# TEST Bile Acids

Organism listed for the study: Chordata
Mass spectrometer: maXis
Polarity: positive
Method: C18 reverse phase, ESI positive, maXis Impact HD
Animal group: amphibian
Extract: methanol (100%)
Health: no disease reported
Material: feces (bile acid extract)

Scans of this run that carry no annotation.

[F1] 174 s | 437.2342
{"ms2": [[207.1022, 11], [209.1131, 6], [211.1309, 6], [225.1077, 27], [239.1216, 7], [247.0996, 7], [253.1043, 12], [255.1163, 8], [259.0775, 9], [437.2332, 100]]}

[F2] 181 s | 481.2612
{"ms2": [[135.1210, 6], [199.1562, 6], [209.1151, 10], [233.1127, 6], [267.1211, 10], [295.1104, 6], [295.1930, 24], [309.1234, 9], [313.1212, 6], [481.2621, 100]]}

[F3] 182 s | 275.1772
{"ms2": [[107.0868, 21], [108.0881, 5], [135.1152, 17], [209.0866, 17], [225.0800, 5], [227.0953, 67], [228.1006, 9], [245.1056, 100], [246.1119, 13], [263.1162, 24]]}

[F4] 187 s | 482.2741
{"ms2": [[201.1646, 40], [227.1784, 36], [239.1247, 26], [245.1879, 19], [259.2047, 17], [269.1356, 46], [271.2038, 17], [277.2161, 17], [306.2413, 85], [482.2748, 100]]}

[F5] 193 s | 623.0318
{"ms2": [[393.9706, 22], [413.9772, 15], [415.9719, 12], [455.9859, 18], [475.9926, 23], [477.9899, 37], [540.0057, 100], [541.0079, 12], [558.0165, 33], [623.0319, 99]]}

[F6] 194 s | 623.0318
{"ms2": [[393.9706, 20], [413.9758, 12], [415.9711, 13], [455.9873, 17], [475.9937, 22], [477.9893, 38], [540.0059, 100], [541.0103, 10], [558.0173, 34], [623.0311, 96]]}

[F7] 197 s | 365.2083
{"ms2": [[107.0857, 17], [135.1159, 18], [227.0938, 9], [251.0954, 27], [269.1065, 100], [270.1085, 9], [287.1172, 60], [288.1191, 11], [329.1268, 43], [347.1393, 11]]}

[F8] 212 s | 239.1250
{"ms2": [[105.0732, 15], [123.0835, 8], [133.1029, 13], [135.0779, 5], [155.0606, 5], [193.0374, 6], [217.0707, 6], [230.0695, 6], [237.1328, 5], [239.1257, 100]]}

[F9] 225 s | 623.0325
{"ms2": [[331.9546, 11], [393.9711, 22], [413.9769, 14], [415.9707, 16], [455.9869, 20], [475.9943, 20], [477.9895, 35], [540.0060, 99], [558.0175, 37], [623.0320, 100]]}

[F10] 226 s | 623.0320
{"ms2": [[393.9710, 20], [413.9762, 13], [415.9735, 14], [455.9875, 16], [475.9930, 20], [477.9895, 35], [540.0067, 96], [541.0104, 11], [558.0170, 32], [623.0322, 100]]}

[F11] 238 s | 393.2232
{"ms2": [[180.0961, 6], [193.1204, 12], [207.0994, 13], [207.1326, 15], [223.0941, 8], [225.1089, 50], [335.1804, 6], [375.2146, 6], [391.2078, 24], [393.2233, 100]]}

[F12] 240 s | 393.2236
{"ms2": [[207.0986, 8], [207.1355, 100], [208.1386, 7], [209.1179, 5], [225.1105, 26], [226.1088, 4], [335.1804, 9], [375.2184, 4], [391.2065, 21], [393.2226, 49]]}
